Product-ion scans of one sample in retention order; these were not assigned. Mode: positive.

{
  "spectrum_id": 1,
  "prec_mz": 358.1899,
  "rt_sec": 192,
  "masses": [89.0592,133.0846,144.0754,166.0907,177.1110,188.1027,210.1170,221.1371,232.1253,321.1200,337.1623,340.2082,340.7109,351.2025],
  "heights": [1.00,0.77,0.24,0.39,0.33,0.44,0.21,0.21,0.19,0.16,0.22,0.27,0.15,0.28]
}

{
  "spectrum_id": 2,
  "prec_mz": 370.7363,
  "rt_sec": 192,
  "masses": [80.0546,89.0592,102.0680,124.0806,133.0855,144.0768,155.0985,166.0900,177.1115,188.1016,199.1256,221.1387,265.1640,362.2230],
  "heights": [0.09,1.00,0.11,0.11,0.85,0.18,0.18,0.13,0.49,0.10,0.18,0.20,0.08,0.16]
}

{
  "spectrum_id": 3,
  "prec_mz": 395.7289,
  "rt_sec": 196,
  "masses": [89.0589,90.0630,133.0853,134.0885,144.0768,155.0988,166.0900,177.1120,178.1141,188.1033,210.1170,221.1370,232.1300,265.1615],
  "heights": [1.00,0.08,0.84,0.12,0.60,0.09,0.67,0.31,0.06,0.47,0.25,0.11,0.14,0.07]
}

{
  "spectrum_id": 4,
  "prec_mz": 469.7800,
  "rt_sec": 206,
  "masses": [89.0593,133.0855,134.0887,144.0772,155.0984,166.0881,177.1127,188.1005,210.1190,221.1367,232.1284,254.1412,450.2711,461.2694],
  "heights": [1.00,0.66,0.13,0.12,0.13,0.16,0.59,0.23,0.14,0.23,0.33,0.12,0.15,0.39]
}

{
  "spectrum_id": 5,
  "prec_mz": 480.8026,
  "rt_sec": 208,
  "masses": [87.0447,89.0588,133.0854,144.0755,155.0984,166.0896,177.1111,188.1037,199.1253,210.1170,221.1383,232.1296,243.1503,479.2499],
  "heights": [0.12,1.00,0.96,0.18,0.17,0.31,0.50,0.26,0.15,0.26,0.25,0.15,0.20,0.17]
}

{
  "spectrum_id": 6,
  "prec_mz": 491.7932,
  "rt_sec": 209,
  "masses": [87.0428,89.0582,90.0628,124.0794,133.0862,146.0927,155.0991,166.0891,177.1116,188.1024,199.1254,210.1173,221.1390,483.2822],
  "heights": [0.17,1.00,0.14,0.24,0.89,0.16,0.20,0.14,0.71,0.15,0.41,0.19,0.45,0.16]
}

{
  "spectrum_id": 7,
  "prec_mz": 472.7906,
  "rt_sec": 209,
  "masses": [80.0537,87.0423,89.0588,102.0666,124.0783,133.0854,134.0839,155.0984,175.0982,177.1136,193.0506,199.1221,221.1386,309.1971],
  "heights": [0.13,0.11,0.78,0.19,0.09,1.00,0.08,0.24,0.11,0.37,0.07,0.25,0.19,0.11]
}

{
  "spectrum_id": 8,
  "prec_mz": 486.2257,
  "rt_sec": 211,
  "masses": [138.0913,156.0786,168.0633,182.0785,232.1305,301.1176,304.1316,345.1447,346.1265,349.1397,350.1426,484.2770,484.3240,486.2252],
  "heights": [0.35,0.16,0.13,0.22,0.12,0.10,0.11,1.00,0.10,0.68,0.28,0.20,0.10,0.42]
}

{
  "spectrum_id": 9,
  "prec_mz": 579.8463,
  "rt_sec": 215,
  "masses": [89.0584,133.0858,144.0770,166.0897,177.1127,210.1117,276.1556,298.1675,568.8557,569.3641,571.3323,571.8340,577.3707,579.8441],
  "heights": [0.49,0.67,0.14,0.16,0.32,0.13,0.18,0.14,0.35,0.14,0.74,0.51,0.15,1.00]
}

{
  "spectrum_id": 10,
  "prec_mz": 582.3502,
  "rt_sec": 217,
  "masses": [89.0595,124.0807,131.0698,133.0847,155.0987,177.1108,199.1237,221.1408,243.1540,265.1686,571.3297,579.8463,580.2986,580.3517],
  "heights": [0.54,0.10,0.08,1.00,0.13,0.41,0.29,0.26,0.12,0.07,0.09,0.13,0.07,0.12]
}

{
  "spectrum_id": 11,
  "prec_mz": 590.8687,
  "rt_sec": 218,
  "masses": [89.0597,117.0896,133.0854,144.0766,166.0887,177.1131,188.1026,210.1181,221.1371,232.1285,243.1517,582.3586,589.3090,590.8635],
  "heights": [0.70,0.09,1.00,0.09,0.13,0.48,0.25,0.14,0.17,0.14,0.14,0.14,0.32,0.17]
}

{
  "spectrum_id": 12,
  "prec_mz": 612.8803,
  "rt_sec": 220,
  "masses": [89.0593,131.0708,133.0855,166.0893,177.1119,210.1142,254.1455,265.1650,343.1664,344.1738,468.2480,593.3387,594.3351,611.3403],
  "heights": [0.74,0.18,1.00,0.26,0.70,0.16,0.29,0.18,0.16,0.58,0.47,0.40,0.15,0.70]
}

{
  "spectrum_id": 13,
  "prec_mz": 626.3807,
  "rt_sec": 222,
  "masses": [89.0587,133.0851,134.0873,155.0982,175.0962,177.1125,199.1255,221.1389,243.1508,265.1643,623.0324,623.8738,624.0354,624.3734],
  "heights": [0.81,1.00,0.14,0.17,0.13,0.70,0.26,0.36,0.32,0.16,0.89,0.24,0.23,0.22]
}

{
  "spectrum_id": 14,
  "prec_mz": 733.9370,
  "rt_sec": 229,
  "masses": [89.0595,123.0866,125.0607,133.0869,144.0783,177.1120,188.1069,203.1067,265.1594,311.1656,357.1715,464.2533,722.9501,733.9439],
  "heights": [0.49,0.42,0.54,0.55,0.48,0.69,0.38,0.35,0.44,0.40,0.36,0.36,0.50,1.00]
}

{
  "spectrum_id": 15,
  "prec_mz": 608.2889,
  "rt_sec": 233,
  "masses": [89.0582,133.0840,166.0919,177.1098,221.1367,254.1414,317.1497,478.2614,496.2711,514.2816,515.2814,590.2781,606.2963,608.2949],
  "heights": [0.27,0.27,0.34,0.63,0.25,0.27,1.00,0.44,0.49,0.34,0.32,0.53,0.31,0.29]
}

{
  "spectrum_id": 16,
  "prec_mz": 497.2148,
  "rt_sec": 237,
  "masses": [148.0767,151.1042,161.1304,166.9430,241.1048,255.2129,373.2057,380.3296,398.3425,401.7021,416.3609,417.3593,445.5179,497.2170],
  "heights": [0.33,0.40,0.75,0.33,0.37,0.66,0.35,0.41,0.59,0.34,0.82,0.38,0.37,1.00]
}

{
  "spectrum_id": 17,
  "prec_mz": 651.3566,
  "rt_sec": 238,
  "masses": [89.0588,132.0715,166.0843,179.1060,212.1185,213.1186,225.1279,345.2094,387.0326,421.9260,461.7782,607.2920,649.2951,651.3587],
  "heights": [0.15,0.08,0.11,0.09,0.09,0.08,0.07,0.08,0.08,0.09,0.08,0.10,0.12,1.00]
}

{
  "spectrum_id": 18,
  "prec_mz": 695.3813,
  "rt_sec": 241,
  "masses": [79.0536,125.0612,131.0831,170.1023,194.0783,205.1289,343.1097,370.7272,399.2074,485.8071,530.8508,538.8607,648.7479,695.3904],
  "heights": [0.10,0.11,0.18,0.08,0.14,0.09,0.12,0.09,0.11,0.09,0.10,0.12,0.09,1.00]
}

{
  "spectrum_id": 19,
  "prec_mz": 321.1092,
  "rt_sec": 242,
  "masses": [133.0600,145.0659,173.0544,181.1221,192.0148,233.1080,245.1195,271.1731,273.1678,276.1245,280.1278,287.2007,305.9702,321.1092],
  "heights": [0.07,0.10,0.06,0.06,0.07,0.06,0.06,0.08,0.08,0.09,0.07,0.06,0.06,1.00]
}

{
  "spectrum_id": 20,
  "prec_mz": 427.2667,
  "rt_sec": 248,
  "masses": [95.0479,109.0642,209.1324,251.1386,285.1089,291.2147,312.1616,339.1552,365.1628,407.1955,425.1715,425.2287,425.2655,427.2610],
  "heights": [0.30,0.14,0.12,0.13,0.12,0.16,0.15,0.15,0.16,0.13,0.19,0.40,0.15,1.00]
}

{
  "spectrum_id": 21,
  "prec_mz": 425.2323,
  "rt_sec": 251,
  "masses": [95.0488,127.0735,145.0998,199.1097,249.1283,269.1181,329.1806,339.1562,347.1622,365.1775,390.2186,407.2247,423.3040,425.2369],
  "heights": [1.00,0.25,0.19,0.17,0.18,0.25,0.19,0.23,0.18,0.25,0.24,0.21,0.20,0.99]
}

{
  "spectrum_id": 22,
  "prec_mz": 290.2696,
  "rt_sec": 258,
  "masses": [91.0557,133.0646,142.0172,173.0280,183.0900,213.1502,215.1343,224.1447,228.2323,239.0259,246.9907,268.0190,273.2673,290.2717],
  "heights": [0.06,0.05,0.06,0.06,0.06,0.06,0.09,0.05,0.31,0.06,0.05,0.07,0.07,1.00]
}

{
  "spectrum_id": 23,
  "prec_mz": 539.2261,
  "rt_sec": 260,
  "masses": [80.9469,159.1194,223.1105,249.1263,357.0938,371.1717,471.2906,479.1933,480.2125,505.7625,536.2166,536.3130,537.3013,539.2227],
  "heights": [0.04,0.04,0.03,0.05,0.06,0.03,0.04,0.06,0.05,0.04,0.04,0.07,0.03,1.00]
}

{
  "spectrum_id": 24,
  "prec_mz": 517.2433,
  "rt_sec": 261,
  "masses": [185.0997,187.1133,197.0972,199.1140,223.1137,245.1167,379.1919,393.2032,397.2000,403.1892,421.1971,439.2103,457.2276,517.2459],
  "heights": [0.45,0.24,0.26,0.28,0.25,0.49,0.48,0.23,0.34,0.28,0.29,0.32,0.26,1.00]
}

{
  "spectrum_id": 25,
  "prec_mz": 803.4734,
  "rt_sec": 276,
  "masses": [95.0496,211.1124,297.2219,315.2356,343.2320,361.1726,361.2376,362.2428,365.1736,389.2093,407.2213,425.2297,443.2413,444.2464],
  "heights": [0.06,0.06,0.08,0.09,0.18,0.06,0.21,0.08,0.05,0.08,0.09,0.11,1.00,0.32]
}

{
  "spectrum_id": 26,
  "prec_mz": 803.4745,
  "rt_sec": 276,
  "masses": [183.0773,187.0693,261.1692,279.1509,297.2258,361.2361,363.2010,389.2083,407.2142,408.2343,425.2318,426.2429,443.2422,444.2470],
  "heights": [0.05,0.03,0.03,0.04,0.09,0.26,0.05,0.07,0.10,0.05,0.07,0.06,1.00,0.32]
}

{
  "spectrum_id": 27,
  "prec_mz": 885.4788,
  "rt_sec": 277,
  "masses": [81.0324,141.0891,151.1157,165.0929,259.1822,319.1662,361.2118,389.2202,407.2213,425.2319,443.2417,444.2447,841.4402,883.4525],
  "heights": [0.13,0.08,0.10,0.09,0.08,0.09,0.09,0.13,0.25,0.15,1.00,0.35,0.12,0.07]
}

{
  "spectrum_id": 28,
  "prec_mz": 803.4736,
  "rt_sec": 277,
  "masses": [173.0918,185.0941,199.1092,361.2349,389.2109,407.2207,408.2274,425.2341,435.2116,441.2292,443.2437,444.2455,777.4478,801.4373],
  "heights": [0.07,0.06,0.06,0.10,0.06,0.14,0.08,0.07,0.05,0.13,1.00,0.32,0.07,0.05]
}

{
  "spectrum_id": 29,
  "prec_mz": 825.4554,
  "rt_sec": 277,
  "masses": [183.1196,315.2321,383.2204,384.2230,401.2313,443.2403,444.2419,463.2099,464.2258,465.2248,466.2297,483.2391,823.4348,825.4672],
  "heights": [0.06,0.06,1.00,0.16,0.08,0.06,0.09,0.19,0.06,0.52,0.20,0.09,0.07,0.17]
}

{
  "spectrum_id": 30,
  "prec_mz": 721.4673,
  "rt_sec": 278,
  "masses": [269.1877,285.1826,297.2236,299.2289,315.2304,316.2365,325.2153,326.2130,343.2279,361.2371,362.2415,363.2508,379.2442,721.4747],
  "heights": [0.05,0.04,0.32,0.04,0.21,0.05,0.08,0.04,0.14,1.00,0.22,0.07,0.11,0.04]
}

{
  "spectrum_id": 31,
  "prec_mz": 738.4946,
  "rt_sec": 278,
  "masses": [297.2198,315.2229,323.1849,325.2155,338.1931,343.2253,361.2368,362.2390,378.2617,379.1971,379.2711,380.2663,383.2197,401.2284],
  "heights": [0.14,0.15,0.09,0.10,0.09,0.11,0.59,0.13,0.81,0.16,0.18,0.09,1.00,0.15]
}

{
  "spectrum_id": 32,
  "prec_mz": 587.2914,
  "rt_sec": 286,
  "masses": [133.0866,142.9418,162.1167,225.1858,256.1167,257.1282,271.1455,274.1646,299.1379,559.2729,567.3290,585.2733,585.3215,587.2845],
  "heights": [0.13,0.11,0.09,0.09,0.13,0.11,0.08,0.09,0.33,0.11,0.08,0.17,0.18,1.00]
}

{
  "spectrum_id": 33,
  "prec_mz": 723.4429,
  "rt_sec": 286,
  "masses": [81.0680,113.1000,121.1022,157.1229,249.2155,277.2154,295.2275,296.2311,375.1901,393.2024,395.2133,419.8842,720.8714,721.3978],
  "heights": [0.09,0.09,0.14,0.11,0.12,1.00,0.66,0.33,0.16,0.62,0.11,0.10,0.09,0.11]
}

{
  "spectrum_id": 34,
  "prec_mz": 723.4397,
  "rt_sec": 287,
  "masses": [133.0986,135.1154,137.1019,162.1323,179.1427,259.2058,260.2115,277.2150,295.2273,297.2343,375.1887,393.2045,394.2037,577.5587],
  "heights": [0.19,0.13,0.11,0.10,0.10,0.09,0.09,1.00,0.57,0.08,0.08,0.30,0.16,0.08]
}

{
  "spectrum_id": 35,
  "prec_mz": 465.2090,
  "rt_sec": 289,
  "masses": [116.9901,117.0949,119.0831,121.1024,147.1181,166.0959,203.1413,285.1511,345.1668,347.1810,405.1782,406.1908,433.1697,465.2104],
  "heights": [0.06,0.05,0.13,0.06,0.06,0.06,0.06,0.06,0.13,0.06,0.24,0.08,0.05,1.00]
}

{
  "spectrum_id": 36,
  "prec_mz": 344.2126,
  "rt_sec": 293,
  "masses": [121.1001,159.0851,201.1701,213.1756,243.0532,252.1864,271.2023,285.1883,299.2244,309.2226,315.7529,325.2539,327.2294,344.2133],
  "heights": [0.25,0.12,0.16,0.12,0.12,0.12,0.17,0.17,0.20,0.16,0.17,0.13,0.18,1.00]
}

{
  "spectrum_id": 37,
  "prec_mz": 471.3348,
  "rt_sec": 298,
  "masses": [133.0881,171.1379,172.1403,453.3078,469.2065,471.3362],
  "heights": [0.04,1.00,0.13,0.16,0.06,0.04]
}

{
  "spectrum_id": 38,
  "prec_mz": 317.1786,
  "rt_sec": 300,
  "masses": [85.0653,125.0944,179.1429,181.1582,182.1609,212.2335,227.0173,229.0979,239.1687,241.1788,256.2654,300.2745,315.1582,317.1791],
  "heights": [0.55,0.36,0.36,0.50,0.29,0.28,0.38,0.35,0.46,0.49,1.00,0.28,0.35,0.40]
}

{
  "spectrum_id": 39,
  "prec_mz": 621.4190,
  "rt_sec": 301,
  "masses": [243.9412,245.9373,247.9309,269.9362,289.9431,331.9548,393.9722,413.9783,455.9875,475.9944,477.9897,540.0020,558.0184,621.4207],
  "heights": [0.08,0.16,0.11,0.14,0.09,0.11,0.16,0.13,0.15,0.12,0.17,0.25,0.09,1.00]
}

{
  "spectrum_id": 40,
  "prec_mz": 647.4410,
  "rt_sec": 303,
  "masses": [89.0593,95.0838,131.0693,133.0849,160.1279,168.0206,171.1374,172.1407,177.1089,345.7286,629.4178,630.4290,645.3072,647.4385],
  "heights": [0.04,0.03,0.03,0.06,0.03,0.03,1.00,0.08,0.06,0.04,0.17,0.06,0.05,0.17]
}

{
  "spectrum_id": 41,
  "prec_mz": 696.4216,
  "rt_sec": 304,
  "masses": [133.0854,136.9299,171.1382,180.1094,204.1008,341.2160,351.6961,547.7424,549.3000,551.9078,598.3462,606.6827,693.2973,696.4238],
  "heights": [0.06,0.05,0.06,0.05,0.05,0.05,0.05,0.05,0.05,0.05,0.05,0.06,0.05,1.00]
}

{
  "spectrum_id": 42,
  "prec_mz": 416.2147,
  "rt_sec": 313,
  "masses": [119.0852,120.0885,135.0797,281.1353,416.2133],
  "heights": [1.00,0.11,0.17,0.04,0.05]
}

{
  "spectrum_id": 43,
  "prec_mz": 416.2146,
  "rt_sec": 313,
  "masses": [119.0849,120.0884,135.0796],
  "heights": [1.00,0.12,0.14]
}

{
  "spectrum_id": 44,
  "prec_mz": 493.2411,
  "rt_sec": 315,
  "masses": [89.0614,95.0848,133.0973,149.1322,299.1445,313.1817,373.1989,421.1322,426.1382,433.2195,434.2242,435.2433,444.1568,493.2352],
  "heights": [0.15,0.10,0.10,0.09,0.12,0.09,0.20,0.10,0.09,0.12,0.10,0.10,0.13,1.00]
}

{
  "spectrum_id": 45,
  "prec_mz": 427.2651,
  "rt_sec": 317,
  "masses": [216.0637,254.2462,285.2418,286.2451,365.2083,408.2519,409.2539,427.2628],
  "heights": [0.05,0.12,1.00,0.19,0.05,0.13,0.05,0.10]
}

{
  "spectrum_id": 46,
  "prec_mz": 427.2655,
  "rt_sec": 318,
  "masses": [216.0625,254.2469,285.2420,286.2461,365.2080,408.2497,409.2508,427.2648],
  "heights": [0.07,0.09,1.00,0.23,0.11,0.18,0.04,0.12]
}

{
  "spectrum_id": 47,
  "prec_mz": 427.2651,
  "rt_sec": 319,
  "masses": [247.1766,254.2489,255.2567,285.2418,286.2459,365.2111,386.0326,408.2498,409.2543,425.2530,427.2617],
  "heights": [0.04,0.12,0.03,1.00,0.29,0.08,0.03,0.14,0.04,0.08,0.11]
}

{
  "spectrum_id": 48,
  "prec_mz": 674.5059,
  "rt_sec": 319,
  "masses": [117.0891,127.0424,175.1338,189.1180,233.1728,293.2261,346.1899,359.1389,577.3935,657.4777,671.2917,671.3309,672.2894,674.5096],
  "heights": [0.39,0.14,0.47,0.14,0.21,0.17,0.15,0.14,0.14,0.22,0.23,0.16,0.16,1.00]
}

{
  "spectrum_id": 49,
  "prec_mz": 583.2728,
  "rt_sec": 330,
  "masses": [187.1468,201.1641,202.1660,341.2106,409.1427,434.1406,461.2502,463.2394,521.2750,523.2526,524.2488,580.2717,581.2905,583.2764],
  "heights": [0.07,0.14,0.08,0.06,0.07,0.05,0.16,0.12,0.16,0.26,0.05,0.05,0.93,1.00]
}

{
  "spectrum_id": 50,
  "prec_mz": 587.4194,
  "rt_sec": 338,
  "masses": [89.0589,133.0863,199.1693,200.1731,202.1708,569.3892,570.3984,584.2761,585.2778,587.4210],
  "heights": [0.05,0.07,1.00,0.13,0.03,0.19,0.06,0.14,0.06,0.22]
}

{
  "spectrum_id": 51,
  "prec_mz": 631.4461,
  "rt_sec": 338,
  "masses": [89.0585,133.0857,199.1685,200.1720,201.1747,613.4152,614.4196,631.4479],
  "heights": [0.06,0.04,1.00,0.13,0.03,0.12,0.06,0.15]
}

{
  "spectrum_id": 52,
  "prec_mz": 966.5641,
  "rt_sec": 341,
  "masses": [133.0822,314.2793,865.6191,866.6361,869.4985,869.5850,870.5836,871.5958,872.5751],
  "heights": [0.04,0.03,0.13,0.05,0.05,1.00,0.38,0.06,0.04]
}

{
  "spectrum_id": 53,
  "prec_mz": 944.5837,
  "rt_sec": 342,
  "masses": [87.0461,89.0617,117.0926,133.0864,175.0943,177.1155,258.2487,634.3879,847.6014,864.6304,865.6323,866.6301,869.5817,870.5833],
  "heights": [0.08,0.12,0.08,0.18,0.11,0.09,0.10,0.07,0.07,1.00,0.57,0.18,0.81,0.17]
}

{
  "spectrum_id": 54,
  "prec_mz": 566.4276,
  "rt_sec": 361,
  "masses": [86.0939,89.0574,133.0858,199.1787,227.1762,340.2493,453.3458,454.3416,538.4344,563.2922,563.7955,564.3024,564.8206,566.4308],
  "heights": [0.22,0.30,0.20,0.54,0.21,0.36,0.26,0.19,0.24,0.79,0.79,0.36,0.19,1.00]
}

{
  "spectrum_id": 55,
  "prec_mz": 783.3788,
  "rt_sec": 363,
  "masses": [133.0821,287.1777,541.3176,543.3233,601.3365,603.3292,661.3659,721.3676,723.3606,732.9528,779.3839,780.3810,781.4002,783.3868],
  "heights": [0.17,0.10,0.23,0.11,0.17,0.10,0.12,0.25,0.34,0.10,0.23,0.30,0.97,1.00]
}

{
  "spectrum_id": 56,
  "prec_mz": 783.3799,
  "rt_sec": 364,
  "masses": [541.3114,543.2817,601.3418,603.3173,661.3593,663.3358,721.3777,722.3813,723.3527,724.3673,779.4153,780.3897,781.3994,783.3785],
  "heights": [0.08,0.07,0.10,0.10,0.15,0.12,0.18,0.09,0.14,0.14,0.08,0.10,1.00,0.85]
}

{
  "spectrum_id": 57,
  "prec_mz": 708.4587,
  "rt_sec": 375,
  "masses": [87.0438,89.0583,133.0855,177.1120,199.1266,221.1381,243.1520,265.1656,291.2338,705.4242,705.9248,706.4265,706.9301,708.4597],
  "heights": [0.03,0.05,0.11,0.09,0.05,0.06,0.04,0.03,0.05,0.60,0.52,0.23,0.08,1.00]
}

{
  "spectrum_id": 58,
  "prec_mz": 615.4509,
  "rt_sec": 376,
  "masses": [89.0590,133.0852,177.1120,221.1389,227.2004,228.2034,597.4214,598.4236,615.4510],
  "heights": [0.11,0.14,0.08,0.03,1.00,0.13,0.14,0.05,0.15]
}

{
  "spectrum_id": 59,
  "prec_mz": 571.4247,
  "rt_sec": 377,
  "masses": [89.0592,133.0850,177.1122,227.2005,228.2033,553.3954,554.4003,571.4241],
  "heights": [0.07,0.08,0.06,1.00,0.15,0.15,0.04,0.11]
}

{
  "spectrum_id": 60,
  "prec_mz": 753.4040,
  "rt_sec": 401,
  "masses": [119.0842,173.1299,453.3009,513.3149,573.3356,633.3625,634.3577,691.3967,693.3798,694.3855,750.4118,751.4228,751.5233,753.4076],
  "heights": [0.07,0.06,0.10,0.11,0.19,0.11,0.08,0.07,0.19,0.16,0.07,0.26,0.09,1.00]
}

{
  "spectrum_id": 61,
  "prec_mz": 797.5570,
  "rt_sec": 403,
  "masses": [133.0986,247.1680,353.2433,355.2632,356.2674,371.2585,372.2610,727.5180,761.5355,762.5328,763.5357,779.5518,780.5480,795.5455],
  "heights": [0.07,0.07,0.11,1.00,0.25,0.20,0.08,0.08,0.21,0.14,0.07,0.13,0.12,0.12]
}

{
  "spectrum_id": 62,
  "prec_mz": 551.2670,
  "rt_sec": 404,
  "masses": [407.2210,423.2586,435.2120,436.2260,451.2480,463.2127,495.2766,507.2364,508.2457,523.2711,524.2792,536.2436,549.3409,551.2661],
  "heights": [0.05,0.02,0.02,0.04,0.02,0.03,0.07,0.03,0.02,0.14,0.04,0.04,0.04,1.00]
}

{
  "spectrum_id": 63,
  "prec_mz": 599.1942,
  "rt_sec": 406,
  "masses": [469.1290,470.1257,471.1354,482.1394,497.1634,499.1576,500.1643,569.1855,570.1599,571.1924,572.1581,573.1921,597.1854,599.1910],
  "heights": [0.40,0.27,0.24,0.19,0.21,0.17,0.17,0.42,0.17,0.55,0.18,0.21,1.00,0.98]
}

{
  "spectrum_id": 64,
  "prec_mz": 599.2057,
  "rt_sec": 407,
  "masses": [469.1372,470.1399,471.1355,472.1416,473.1380,483.1419,485.1517,497.1585,569.1872,571.2040,572.2023,573.1968,574.2006,597.1816],
  "heights": [0.83,0.47,0.53,0.69,0.54,0.49,0.39,0.46,0.52,0.97,0.77,0.57,0.45,1.00]
}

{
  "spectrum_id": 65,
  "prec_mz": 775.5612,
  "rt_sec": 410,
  "masses": [89.0591,133.0854,255.2322,256.2360,551.3108,757.5295,758.5247,775.5591],
  "heights": [0.08,0.09,1.00,0.17,0.04,0.07,0.03,0.17]
}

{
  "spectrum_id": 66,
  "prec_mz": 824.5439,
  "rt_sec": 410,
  "masses": [87.0437,89.0588,117.0894,133.0839,221.1617,255.2353,383.3348,461.2667,566.5085,821.0258,821.5029,822.0036,822.5195,824.5450],
  "heights": [0.03,0.04,0.03,0.07,0.03,0.04,0.03,0.03,0.03,0.03,0.07,0.04,0.04,1.00]
}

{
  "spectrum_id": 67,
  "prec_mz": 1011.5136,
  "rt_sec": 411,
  "masses": [211.1489,531.3406,651.3939,652.3879,711.4083,771.4334,831.4550,891.4626,951.5071,952.5042,1007.5126,1008.5248,1009.5282,1011.5184],
  "heights": [0.06,0.05,0.08,0.06,0.09,0.11,0.09,0.10,0.09,0.10,0.11,0.06,0.41,1.00]
}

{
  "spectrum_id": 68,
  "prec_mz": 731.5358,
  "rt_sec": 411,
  "masses": [89.0586,133.0843,177.1114,255.2319,256.2369,257.2364,551.3531,671.3997,713.5055,714.5104,731.5322],
  "heights": [0.08,0.06,0.03,1.00,0.19,0.03,0.03,0.03,0.10,0.06,0.37]
}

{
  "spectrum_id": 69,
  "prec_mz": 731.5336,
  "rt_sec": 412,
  "masses": [133.0853,177.1143,255.2317,256.2341,311.2708,377.2679,713.5157,731.5323],
  "heights": [0.10,0.05,1.00,0.17,0.04,0.09,0.06,0.22]
}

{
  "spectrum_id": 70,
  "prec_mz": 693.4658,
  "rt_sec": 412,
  "masses": [691.4608,693.4669],
  "heights": [1.00,0.10]
}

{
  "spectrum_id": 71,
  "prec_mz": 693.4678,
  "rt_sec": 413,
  "masses": [691.4603,693.4645],
  "heights": [1.00,0.10]
}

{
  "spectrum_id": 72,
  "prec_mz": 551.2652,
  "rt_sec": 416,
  "masses": [255.2327,256.2339,407.2256,409.2388,421.1992,435.2182,436.2208,451.2483,463.2100,481.2563,509.2568,523.2701,537.4013,551.2659],
  "heights": [0.35,0.04,0.03,0.02,0.06,0.08,0.03,0.02,0.05,0.02,0.05,0.04,0.08,1.00]
}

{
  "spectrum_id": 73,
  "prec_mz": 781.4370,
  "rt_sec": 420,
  "masses": [355.2702,481.3250,524.5050,525.5115,541.3480,601.3765,661.3997,719.4211,721.4072,722.4198,777.4946,778.5112,779.4745,781.4379],
  "heights": [0.12,0.13,0.30,0.08,0.12,0.08,0.11,0.06,0.23,0.06,0.43,0.38,0.27,1.00]
}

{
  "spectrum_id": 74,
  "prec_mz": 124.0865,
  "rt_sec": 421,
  "masses": [123.0419,123.0927,123.1142,124.0409,124.0604,124.0859],
  "heights": [0.05,0.10,0.05,0.13,0.09,1.00]
}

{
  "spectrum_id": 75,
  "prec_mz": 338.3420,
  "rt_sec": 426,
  "masses": [83.0865,97.0985,100.0768,111.0816,111.1139,170.1407,212.1995,233.2296,254.2532,261.1104,303.3054,321.3183,334.6726,338.3433],
  "heights": [0.07,0.12,0.09,0.07,0.08,0.09,0.08,0.09,0.20,0.07,0.08,0.35,0.06,1.00]
}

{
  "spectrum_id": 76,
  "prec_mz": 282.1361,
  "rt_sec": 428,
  "masses": [207.0909,221.1027,222.1167,229.1213,241.1225,242.1285,243.1230,252.1259,253.1336,259.1303,264.1235,265.1251,271.1260,282.1365],
  "heights": [0.05,0.05,0.16,0.08,0.37,0.08,0.31,1.00,0.07,0.07,0.25,0.09,0.05,0.40]
}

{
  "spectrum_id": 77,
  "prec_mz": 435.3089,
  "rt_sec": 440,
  "masses": [95.0862,98.9857,109.0985,113.1342,123.1147,151.1520,241.2693,317.2452,375.3318,377.2609,381.2938,417.3341,433.2912,435.3122],
  "heights": [0.11,0.44,0.11,0.09,0.14,0.08,0.09,0.16,0.08,0.37,0.09,0.10,0.08,1.00]
}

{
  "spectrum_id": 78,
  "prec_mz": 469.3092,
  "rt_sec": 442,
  "masses": [83.0856,118.0883,120.9657,121.0997,137.0566,181.0802,224.1758,239.2425,283.2686,288.2835,291.1989,354.3339,467.2990,469.3155],
  "heights": [0.11,0.12,0.12,0.12,0.10,0.11,0.09,0.11,0.18,0.13,0.21,0.11,0.13,1.00]
}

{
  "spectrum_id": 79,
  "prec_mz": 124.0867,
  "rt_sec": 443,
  "masses": [123.0948,124.0367,124.0864],
  "heights": [0.12,0.03,1.00]
}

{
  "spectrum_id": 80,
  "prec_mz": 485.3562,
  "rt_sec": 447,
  "masses": [89.0615,125.1349,177.1220,193.0957,213.1625,229.0797,239.2330,247.2377,277.7444,309.2849,425.7380,439.3877,440.3348,485.3601],
  "heights": [0.16,0.09,0.08,0.12,0.09,0.09,0.10,0.08,0.11,0.09,0.09,0.13,0.08,1.00]
}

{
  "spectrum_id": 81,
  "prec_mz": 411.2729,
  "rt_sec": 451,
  "masses": [97.1000,139.1130,147.1139,157.0841,205.1567,223.1576,293.2831,300.0516,327.3027,381.7533,395.3397,409.2362,409.2963,411.2711],
  "heights": [0.05,0.06,0.06,0.06,0.05,0.05,0.05,0.05,0.05,0.05,0.05,0.06,0.15,1.00]
}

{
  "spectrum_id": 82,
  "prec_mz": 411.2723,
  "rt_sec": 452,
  "masses": [142.1606,145.1322,159.1214,209.1272,213.1595,245.1865,257.2274,347.3002,349.3260,377.3249,395.2889,395.3280,409.2959,411.2722],
  "heights": [0.03,0.05,0.03,0.03,0.03,0.05,0.04,0.03,0.03,0.04,0.03,0.12,0.03,1.00]
}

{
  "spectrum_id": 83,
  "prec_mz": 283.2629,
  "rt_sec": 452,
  "masses": [89.0556,97.0991,114.1217,116.1053,133.0825,134.0900,225.2147,242.0290,249.2178,281.2849,283.2644],
  "heights": [0.08,0.08,0.11,0.10,0.10,0.11,0.09,0.08,0.05,0.06,1.00]
}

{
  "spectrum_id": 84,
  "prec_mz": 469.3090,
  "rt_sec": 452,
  "masses": [97.0992,109.1003,111.1133,126.1334,135.1163,137.1321,175.0767,206.9701,295.7712,305.2880,415.3711,425.6746,467.3304,469.3116],
  "heights": [0.08,0.09,0.08,0.08,0.08,0.14,0.09,0.10,0.08,0.08,0.11,0.08,0.16,1.00]
}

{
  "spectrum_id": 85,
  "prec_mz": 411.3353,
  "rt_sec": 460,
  "masses": [83.0841,125.1332,135.1089,173.0958,174.0966,175.1100,187.1093,191.1076,215.1410,309.2242,393.3160,394.3148,395.3347,409.2148],
  "heights": [0.10,0.08,0.08,0.85,0.13,0.55,0.10,1.00,0.08,0.08,0.33,0.14,0.11,0.09]
}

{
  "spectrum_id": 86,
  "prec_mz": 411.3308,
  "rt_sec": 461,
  "masses": [145.0969,158.0718,173.0965,174.1003,175.1129,191.1062,192.1090,199.1127,213.1255,215.1434,231.1401,393.3146,394.3157,409.3094],
  "heights": [0.06,0.05,0.75,0.19,0.10,1.00,0.14,0.05,0.06,0.08,0.08,0.34,0.06,0.06]
}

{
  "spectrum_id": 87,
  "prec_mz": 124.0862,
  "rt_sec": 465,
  "masses": [112.5993,124.0871],
  "heights": [0.05,1.00]
}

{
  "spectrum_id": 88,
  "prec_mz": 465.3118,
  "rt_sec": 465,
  "masses": [98.0695,136.1175,149.1286,166.0961,173.1322,181.0833,201.1649,207.0322,405.2975,427.3568,445.3332,463.3040,463.3645,465.3160],
  "heights": [0.14,0.10,0.17,0.09,0.11,0.09,0.14,0.09,0.13,0.20,0.13,0.09,0.09,1.00]
}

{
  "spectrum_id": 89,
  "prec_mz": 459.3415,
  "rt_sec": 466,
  "masses": [111.1150,165.0920,177.0927,187.1509,205.1214,309.2828,310.2834,383.3249,413.3425,439.3506,441.3416,442.3410,443.3468,459.3474],
  "heights": [0.28,1.00,0.17,0.13,0.17,0.40,0.20,0.13,0.42,0.16,0.36,0.22,0.31,0.44]
}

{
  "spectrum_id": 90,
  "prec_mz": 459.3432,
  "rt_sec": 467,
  "masses": [109.0987,145.0948,165.0897,191.1091,203.1445,205.1247,309.2831,385.3155,397.3333,413.3374,414.3531,439.3724,441.3360,459.3474],
  "heights": [0.12,0.08,1.00,0.16,0.09,0.20,0.11,0.10,0.09,0.27,0.20,0.09,0.21,0.30]
}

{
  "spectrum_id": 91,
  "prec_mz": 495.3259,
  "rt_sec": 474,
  "masses": [85.0994,89.0585,131.0645,133.0854,155.0980,177.1125,311.2960,312.2974,369.3465,475.3670,493.3210,493.3525,493.3915,495.3215],
  "heights": [0.08,0.10,0.08,0.33,0.08,0.10,0.80,0.10,0.08,0.11,0.09,0.16,0.10,1.00]
}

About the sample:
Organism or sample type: Homo sapiens
Instrument: maXis
Study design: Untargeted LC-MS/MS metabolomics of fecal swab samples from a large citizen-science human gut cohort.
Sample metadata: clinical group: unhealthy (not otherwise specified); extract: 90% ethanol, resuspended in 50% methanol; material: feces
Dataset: AmericanGut3K dataset
Accession: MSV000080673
